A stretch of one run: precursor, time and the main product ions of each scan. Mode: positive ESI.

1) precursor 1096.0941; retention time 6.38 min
214.110 5
227.102 8
231.117 6
245.113 12
246.113 5
247.136 5
308.199 8
310.144 7
344.179 100
345.189 16
373.169 10
378.195 7
409.250 10
455.266 6
472.233 12
506.226 13
581.310 6
583.320 24
584.323 6
594.321 7
619.342 7
626.338 7
638.346 15
682.382 6
827.418 10
848.450 15
926.487 21
927.499 14
928.496 7
928.536 7
948.484 14
949.466 8
1025.578 6
1032.614 7
1033.598 5
1094.467 6

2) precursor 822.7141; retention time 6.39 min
138.055 10
155.083 9
167.033 21
185.092 11
197.041 15
204.085 25
215.138 18
229.154 48
230.114 21
230.157 19
232.087 10
244.126 19
245.121 17
256.082 23
274.093 100
275.099 22
292.104 57
320.163 9
344.175 16
345.180 8
360.189 9
365.205 11
366.134 9
383.228 55
384.243 12
406.185 8
429.208 10
437.206 20
443.221 9
491.199 10
495.203 9
550.291 8
644.003 10
728.393 14
790.422 20
791.419 9

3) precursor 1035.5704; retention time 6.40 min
245.112 100
246.117 13
247.116 2
280.199 2
308.195 3
344.180 2
355.156 2
356.142 3
373.170 10
391.232 2
395.264 2
409.244 6
455.268 4
486.257 3
496.307 2
519.294 2
537.297 7
583.325 28
584.324 11
619.347 3
620.350 3
638.350 12
639.350 6
682.391 4
683.398 3
827.428 32
828.431 19
829.429 4
848.450 9
849.451 4
850.452 2
926.489 4
927.491 3
934.529 2
1032.606 9
1033.607 7

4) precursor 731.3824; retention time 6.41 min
116.070 11
133.083 19
169.132 13
177.113 19
186.129 11
212.100 18
217.127 12
227.104 23
228.140 13
229.115 12
229.156 93
230.114 20
244.128 23
245.111 66
246.115 19
267.133 32
296.196 15
338.142 18
344.185 34
345.194 12
360.196 15
366.213 11
376.134 11
384.210 25
385.218 18
406.191 100
407.191 21
409.211 13
428.211 18
437.201 32
440.254 29
455.262 11
536.269 37
583.325 45
584.328 17
635.344 10

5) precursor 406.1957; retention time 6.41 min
98.097 2
112.111 2
127.087 1
137.074 1
138.053 4
146.094 3
188.068 1
209.131 1
210.071 5
225.128 2
227.080 1
233.134 1
237.119 4
245.137 1
245.164 2
259.180 2
273.158 1
289.113 1
294.145 3
306.141 3
307.126 100
308.130 13
309.131 3
317.001 1
406.192 56

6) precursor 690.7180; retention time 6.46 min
102.065 6
133.086 36
147.102 7
173.115 7
177.112 22
178.117 6
183.111 7
191.129 10
195.114 7
199.101 6
211.142 6
217.134 8
221.141 7
227.066 14
229.154 44
230.116 6
230.158 8
235.149 6
244.134 6
245.114 100
246.117 17
298.101 6
342.178 17
355.161 6
406.193 19
409.241 6
427.265 10
440.253 9
455.268 11
456.271 6
534.221 10
537.307 6
583.323 34
584.320 9
638.349 11
639.349 7

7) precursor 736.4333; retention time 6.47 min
115.086 2
116.071 2
129.091 3
133.087 11
136.078 2
146.097 2
171.081 4
177.111 9
183.148 4
197.128 3
199.110 2
200.140 2
211.145 2
212.106 3
215.139 3
217.118 2
227.106 2
229.155 13
230.118 3
231.148 2
237.121 2
244.130 4
245.122 2
279.177 2
288.119 2
307.125 19
308.129 3
326.176 3
337.227 2
342.183 2
365.142 4
406.195 100
407.197 16
522.181 2
534.218 2
551.254 2

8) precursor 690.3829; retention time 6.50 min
116.072 11
133.086 59
136.071 9
147.101 12
167.118 11
173.113 10
177.113 35
183.112 17
183.149 10
195.119 11
197.127 11
212.103 16
219.122 10
221.136 10
227.104 13
229.155 100
230.157 12
239.147 13
244.128 16
245.115 75
246.111 11
249.179 9
261.115 14
279.178 10
283.172 9
327.206 9
342.184 10
344.180 14
411.188 12
428.216 10
440.254 27
455.264 14
554.332 9
583.326 35
584.325 9
638.340 10

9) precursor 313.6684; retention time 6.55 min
97.102 2
116.071 12
117.071 2
129.104 2
132.101 2
136.057 2
140.036 2
143.099 2
144.082 2
147.079 2
152.109 4
154.127 2
156.100 3
164.935 2
178.063 11
179.068 6
181.075 2
182.071 2
183.147 2
184.033 2
188.046 2
188.071 2
193.091 2
203.070 2
206.057 40
220.015 2
231.104 2
237.123 2
250.084 2
255.121 2
270.148 2
273.134 100
274.138 25
301.128 22
302.130 2
312.148 2

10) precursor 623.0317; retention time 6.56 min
133.086 5
177.112 4
183.149 9
211.144 7
269.938 5
273.134 20
287.947 4
289.943 7
290.927 5
291.939 4
301.129 11
311.946 4
331.953 12
333.950 4
351.960 7
353.956 4
373.964 5
393.971 24
395.967 5
411.982 4
413.977 15
415.973 14
455.986 19
457.985 7
475.993 27
477.990 39
478.983 5
540.006 100
541.008 12
558.017 33
559.018 4
623.031 95

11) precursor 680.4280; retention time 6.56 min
103.079 16
129.089 19
131.087 9
133.086 100
146.094 17
147.101 18
173.116 17
175.093 9
175.117 15
177.112 83
183.145 9
188.105 12
190.114 10
191.129 23
203.126 10
205.139 13
215.128 11
217.126 12
219.122 11
221.138 12
222.140 11
229.153 34
230.109 11
235.153 12
239.146 18
244.129 23
245.132 9
283.174 12
327.145 11
327.209 9
345.188 14
355.145 10
375.197 10
465.267 11
523.308 9
622.028 14

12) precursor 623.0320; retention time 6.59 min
133.087 6
177.112 5
183.149 6
211.145 6
273.134 13
289.944 6
290.928 4
291.939 4
292.926 4
301.129 8
311.947 4
329.959 5
331.953 11
351.960 7
353.953 4
373.965 4
393.970 21
413.976 14
415.975 12
455.987 19
457.982 5
475.994 22
477.989 39
478.986 5
540.006 98
541.008 12
558.016 32
559.018 4
623.032 100

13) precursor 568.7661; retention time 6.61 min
102.056 4
127.086 7
132.101 4
133.086 17
141.103 11
147.099 4
155.082 11
155.118 6
169.097 19
173.117 4
177.113 21
186.124 100
187.126 11
201.123 45
214.119 22
229.119 7
230.113 5
256.130 8
266.149 11
284.124 80
285.126 11
299.102 8
300.155 11
312.155 34
313.155 4
330.166 14
369.214 20
370.214 4
397.207 42
398.211 12
413.222 6
428.145 5
429.234 9
468.279 8
496.276 17
497.278 4

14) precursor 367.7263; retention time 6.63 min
100.042 3
102.004 3
103.120 3
107.050 3
112.113 4
116.068 3
126.126 3
130.050 10
140.109 4
147.076 12
154.123 100
155.045 3
155.127 3
168.143 3
169.133 7
182.117 65
183.124 5
198.124 3
216.140 3
221.108 3
221.135 4
223.072 3
227.102 12
234.049 3
244.130 24
249.195 4
255.134 3
261.134 3
265.071 3
267.205 32
268.210 4
276.104 3
295.203 53
296.209 8
309.173 4
323.167 3

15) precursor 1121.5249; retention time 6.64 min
183.147 2
215.136 3
229.166 2
230.109 4
245.111 5
252.132 2
314.186 2
331.164 2
337.219 5
344.179 4
360.187 2
365.214 6
366.218 2
367.220 2
383.231 3
440.247 2
463.218 2
472.294 2
583.316 5
584.326 2
594.324 6
595.330 6
597.338 2
625.317 2
638.352 2
781.468 2
871.447 2
926.509 4
1003.525 2
1007.480 4
1008.483 3
1032.520 2
1104.498 5
1105.497 4
1106.501 2
1121.524 100

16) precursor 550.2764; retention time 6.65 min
101.061 11
102.066 7
129.093 4
131.068 4
131.091 5
133.061 6
133.086 53
147.100 11
155.080 12
173.094 4
177.113 31
183.150 33
191.127 17
199.092 5
213.089 11
217.133 14
221.140 10
228.139 4
229.155 8
230.113 100
231.115 14
235.153 5
240.177 5
243.121 6
245.119 5
252.132 19
337.223 43
338.225 10
359.161 24
360.165 8
363.194 4
365.217 26
451.252 6
506.227 6
509.299 5
523.309 5

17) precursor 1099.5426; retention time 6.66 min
133.088 3
155.084 4
183.146 8
211.135 3
215.137 3
229.151 2
230.115 23
231.118 5
245.115 7
252.133 10
258.153 2
337.225 38
338.222 3
344.182 9
359.159 16
365.217 81
366.223 19
367.218 4
373.169 2
440.244 6
441.258 2
506.228 8
507.223 3
577.290 3
583.324 3
588.290 3
594.324 100
595.329 27
596.328 7
597.331 3
603.282 3
609.334 3
660.302 6
661.301 3
870.440 7
871.471 4

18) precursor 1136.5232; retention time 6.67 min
214.117 5
245.113 7
284.123 30
285.129 5
311.166 7
344.175 12
397.205 59
398.211 13
429.234 10
496.275 27
497.230 7
497.282 10
527.212 11
582.328 6
583.322 5
610.322 30
611.317 9
625.322 17
626.318 7
640.292 12
694.348 7
709.386 23
710.389 10
825.436 50
826.433 26
827.443 9
838.418 7
839.432 5
923.408 100
924.417 45
925.413 16
1038.548 15
1039.544 10
1040.550 5
1133.500 6
1136.520 80

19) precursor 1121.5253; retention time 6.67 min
177.113 6
183.139 3
186.132 4
229.154 11
230.112 6
244.149 4
245.115 11
264.136 5
287.195 5
337.220 4
344.184 14
357.178 4
362.191 4
383.239 5
440.254 4
472.283 6
485.116 3
497.259 5
569.345 4
583.325 10
594.327 13
595.335 5
603.264 4
625.317 5
781.469 10
782.456 9
822.418 3
839.461 4
926.511 11
1104.464 4
1104.514 9
1105.488 5
1106.432 4
1106.512 4
1119.487 4
1121.527 100

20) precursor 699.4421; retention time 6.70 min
101.060 6
102.067 8
117.090 6
129.091 16
131.070 6
131.087 9
133.086 100
134.087 6
146.093 5
147.102 11
151.087 6
153.102 7
168.108 8
173.118 9
175.094 7
177.112 68
178.115 8
191.127 20
195.119 5
197.128 5
199.095 8
204.134 5
205.143 7
209.136 9
221.138 16
229.156 14
230.110 5
235.155 14
239.147 6
245.112 9
246.115 5
253.158 8
265.164 6
283.178 10
377.217 5
655.381 6

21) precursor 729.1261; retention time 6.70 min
101.060 7
124.081 7
129.090 10
132.104 5
133.086 100
146.092 7
147.102 14
168.104 6
173.096 12
173.119 10
175.101 8
177.112 67
178.114 5
180.104 5
182.102 5
190.119 5
191.129 11
195.113 8
199.102 6
213.139 5
215.128 9
221.139 15
229.154 20
230.111 6
235.152 10
244.126 6
245.112 7
246.117 5
263.138 7
279.179 6
283.176 10
297.193 5
344.185 5
345.184 5
363.194 8
421.240 5

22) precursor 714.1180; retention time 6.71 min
102.069 6
103.074 5
129.091 8
131.075 5
131.087 7
133.086 100
138.098 5
146.093 12
147.102 19
153.100 7
168.109 7
173.099 8
173.117 17
175.097 8
177.113 76
178.116 9
180.110 6
187.116 6
190.118 5
191.128 18
199.093 5
202.119 7
215.131 6
221.139 25
235.154 13
239.147 10
244.130 6
245.114 13
265.164 9
283.174 15
297.188 11
451.246 6
465.273 5
509.285 6
685.399 6
711.419 6

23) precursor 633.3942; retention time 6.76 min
124.079 11
129.091 13
131.088 11
133.086 100
146.094 9
147.102 22
151.085 9
153.100 9
158.095 7
168.106 13
173.100 20
175.118 10
177.112 70
178.113 8
180.106 16
191.128 24
195.113 11
199.093 11
202.119 8
208.121 6
221.137 14
224.135 8
229.153 9
235.153 13
246.145 10
249.167 7
265.165 7
319.171 9
421.238 6
465.266 9
509.299 8
523.314 8
567.337 7
597.349 6
611.353 9
625.375 7

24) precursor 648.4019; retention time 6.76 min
101.059 11
102.068 13
124.080 9
131.070 11
131.088 17
133.086 100
144.078 9
146.094 20
147.101 32
153.102 12
166.090 8
168.105 11
173.099 10
173.117 18
175.098 13
177.111 84
180.106 10
187.114 8
191.126 21
195.110 20
197.129 11
199.093 11
202.119 8
205.140 9
213.108 10
217.123 10
221.137 20
224.131 10
235.154 18
239.142 11
244.129 40
283.177 11
309.184 8
319.171 7
465.267 11
611.358 9

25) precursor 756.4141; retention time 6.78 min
129.098 12
133.086 63
147.110 12
159.090 15
173.120 11
175.095 15
176.037 64
177.113 39
191.124 13
199.181 10
200.102 19
201.121 27
215.139 14
219.078 11
227.104 26
229.117 22
229.153 17
244.090 12
245.111 13
247.077 45
247.124 9
264.103 26
267.137 32
283.178 9
286.141 15
315.125 12
344.182 100
345.186 17
357.123 20
375.135 14
472.150 20
473.136 13
490.163 34
491.159 9
588.300 13
603.248 11

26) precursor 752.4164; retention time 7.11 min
129.099 18
131.088 12
133.086 100
147.103 21
173.100 14
173.119 14
175.113 14
177.112 85
178.113 14
180.105 16
186.103 14
191.129 26
195.112 17
201.123 31
202.120 15
213.066 13
215.127 13
221.136 17
229.119 14
231.080 49
244.091 32
244.131 14
248.106 31
284.158 15
315.130 14
341.129 13
357.173 15
359.139 18
456.157 18
457.136 13
474.167 49
523.318 12
587.250 18
750.122 18
750.458 22
750.794 13

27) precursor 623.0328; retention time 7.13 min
133.087 10
177.112 6
269.937 5
287.946 4
289.942 6
290.929 5
311.946 4
329.958 5
331.952 11
333.948 4
351.960 9
353.955 4
393.971 24
395.966 4
413.976 13
415.973 14
455.986 18
457.983 5
475.994 21
477.989 38
478.989 6
540.005 90
541.009 12
558.015 29
559.018 4
623.032 100

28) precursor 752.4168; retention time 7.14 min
129.094 20
131.089 13
133.085 100
147.102 15
177.112 67
187.145 16
191.126 27
199.093 13
200.102 22
201.121 30
202.119 15
203.086 23
205.142 13
213.066 13
221.140 18
229.117 29
231.079 71
235.151 14
244.093 42
248.106 30
284.161 20
286.139 14
298.104 20
315.129 21
341.127 16
357.173 14
359.141 30
456.153 23
457.136 20
474.166 62
475.164 15
553.316 12
587.247 21
750.116 12
750.451 16
750.790 19

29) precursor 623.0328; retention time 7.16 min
133.086 17
177.112 8
191.125 6
269.939 4
287.948 5
289.944 7
331.955 14
333.951 4
351.961 9
353.955 5
373.965 4
393.970 22
395.968 5
413.979 14
415.973 13
455.988 20
457.985 6
475.994 22
477.990 40
478.987 4
540.006 97
541.010 12
558.018 34
559.021 4
623.032 100

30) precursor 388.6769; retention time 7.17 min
119.051 5
129.066 4
136.075 51
137.080 6
141.064 3
159.075 17
167.120 4
184.076 4
185.092 5
187.071 7
197.128 82
198.133 10
199.104 3
199.131 3
202.107 3
203.103 100
204.104 7
207.109 3
223.145 6
225.122 25
226.128 4
227.121 3
229.122 6
233.129 3
261.123 4
276.138 5
294.137 4
295.156 3
304.127 4
305.113 4
312.154 3
340.147 14
341.145 4
348.154 3
366.164 9
383.195 10

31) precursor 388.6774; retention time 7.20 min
99.056 3
106.051 3
113.072 3
116.073 3
136.075 64
137.080 5
141.067 4
159.076 24
160.075 4
185.089 8
186.096 3
187.073 5
188.141 12
197.128 78
198.133 6
203.102 100
204.109 4
207.112 3
209.129 3
214.167 3
223.139 3
225.123 17
226.125 4
229.118 4
243.111 3
261.115 4
276.129 3
284.118 3
294.150 4
322.133 4
340.152 8
341.157 6
365.176 3
366.165 8
367.164 3
383.183 7

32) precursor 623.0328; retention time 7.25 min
133.086 11
177.112 7
191.128 4
287.948 5
289.944 6
329.960 4
331.954 13
333.950 4
351.961 8
353.958 6
393.972 21
395.969 5
413.978 14
415.973 13
455.988 19
457.986 4
475.996 19
477.990 37
478.990 5
540.006 98
541.012 15
558.017 30
559.021 5
623.031 100

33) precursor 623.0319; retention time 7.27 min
133.086 9
177.113 8
289.943 4
331.955 9
333.950 4
351.962 9
353.955 5
373.962 4
393.971 20
413.977 13
415.973 11
455.988 18
457.984 5
475.994 22
477.990 36
478.990 5
540.007 88
541.009 11
558.019 27
559.019 4
623.032 100

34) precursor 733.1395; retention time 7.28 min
101.060 13
103.075 10
127.073 9
129.091 19
131.089 8
133.086 100
145.084 8
147.101 44
153.100 19
161.117 8
168.107 9
171.103 9
173.114 19
175.098 10
177.112 93
178.115 12
189.112 8
191.128 44
193.112 15
195.115 11
197.128 10
205.143 14
219.125 8
220.146 7
221.136 15
229.152 11
235.156 22
239.142 7
249.171 10
279.180 10
283.176 8
297.190 8
341.190 10
479.285 7
523.313 7
699.415 7

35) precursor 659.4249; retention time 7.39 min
101.061 11
102.071 6
103.075 10
129.089 16
131.072 12
133.085 100
147.101 26
161.116 9
173.116 19
175.098 7
177.113 71
178.114 7
180.109 7
182.120 6
187.133 6
189.130 10
191.127 41
199.094 15
204.133 6
205.141 7
221.139 14
229.155 8
230.114 10
235.154 10
249.170 12
253.156 9
257.136 6
265.163 6
279.184 7
377.216 7
391.235 7
465.264 9
523.299 8
567.329 7
581.354 7
611.369 7

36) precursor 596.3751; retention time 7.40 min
101.061 12
102.068 8
103.074 10
109.075 7
115.074 9
117.091 9
129.095 9
133.086 100
140.094 7
147.100 25
151.084 9
153.101 13
165.099 8
171.106 8
173.117 9
177.113 71
178.114 14
180.107 11
182.124 7
191.129 29
195.112 9
199.094 25
205.144 11
221.138 14
235.154 15
239.144 10
249.169 7
275.163 7
377.204 7
391.229 8
421.242 9
433.240 7
435.256 7
479.275 9
551.336 8
581.355 14

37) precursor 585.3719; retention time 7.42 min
101.060 25
103.075 9
116.083 14
117.090 8
129.090 13
131.089 20
132.100 17
133.085 100
143.105 10
147.101 38
158.095 12
172.111 8
173.117 19
177.111 69
178.110 11
180.105 18
191.127 33
199.096 16
209.125 13
216.141 9
217.084 8
217.145 9
221.138 19
233.133 10
235.155 19
243.116 12
247.127 15
389.213 10
435.252 8
441.250 8
447.254 8
465.277 8
479.272 8
553.323 13
558.009 14
581.357 11

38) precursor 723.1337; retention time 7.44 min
101.061 10
117.088 7
127.075 7
129.091 18
131.091 15
133.086 100
134.092 7
143.106 7
147.103 32
153.099 7
161.116 6
168.108 7
171.100 10
173.115 14
175.098 9
177.112 49
180.104 6
187.116 8
190.120 6
191.127 41
199.092 6
201.115 6
204.136 6
205.145 15
209.133 6
221.137 21
229.154 9
233.136 7
235.153 17
237.132 6
244.128 20
283.171 6
359.200 6
435.251 6
453.185 6
611.354 7

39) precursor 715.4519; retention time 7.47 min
101.062 13
129.091 36
131.072 10
131.089 20
133.085 100
147.100 55
148.106 13
153.100 12
173.116 23
177.112 94
178.112 20
180.105 14
182.124 14
191.127 31
195.115 10
199.091 11
202.121 12
205.144 25
211.147 15
215.131 12
216.133 16
221.138 18
229.153 15
231.140 12
235.153 12
238.147 12
244.129 12
249.170 12
260.157 10
283.172 15
293.196 13
301.156 15
363.196 14
421.248 11
537.319 10
713.290 15

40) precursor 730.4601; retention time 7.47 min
103.075 9
117.088 9
129.092 16
131.091 14
133.086 100
138.096 12
146.090 11
147.101 30
161.114 10
171.098 11
173.119 20
174.122 9
175.095 12
177.111 60
178.113 12
191.132 37
195.112 11
199.096 17
202.121 21
205.139 26
215.128 13
221.140 15
229.146 15
230.128 9
235.157 17
246.144 12
265.160 14
279.173 10
293.195 9
326.204 10
344.176 23
391.228 9
453.188 12
581.347 10
595.361 17
683.413 12

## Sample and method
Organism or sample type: Cutibacterium acnes
MS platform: maXis
Preparation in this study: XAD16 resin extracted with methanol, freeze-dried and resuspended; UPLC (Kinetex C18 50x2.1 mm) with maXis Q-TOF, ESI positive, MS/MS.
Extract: methanol-water (4:1)
Medium: BHI with XAD16
Treatment: monoculture
Method: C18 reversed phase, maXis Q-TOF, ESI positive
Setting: anaerobic
Strain: KPA171202
Material: culture XAD16 extract
Project: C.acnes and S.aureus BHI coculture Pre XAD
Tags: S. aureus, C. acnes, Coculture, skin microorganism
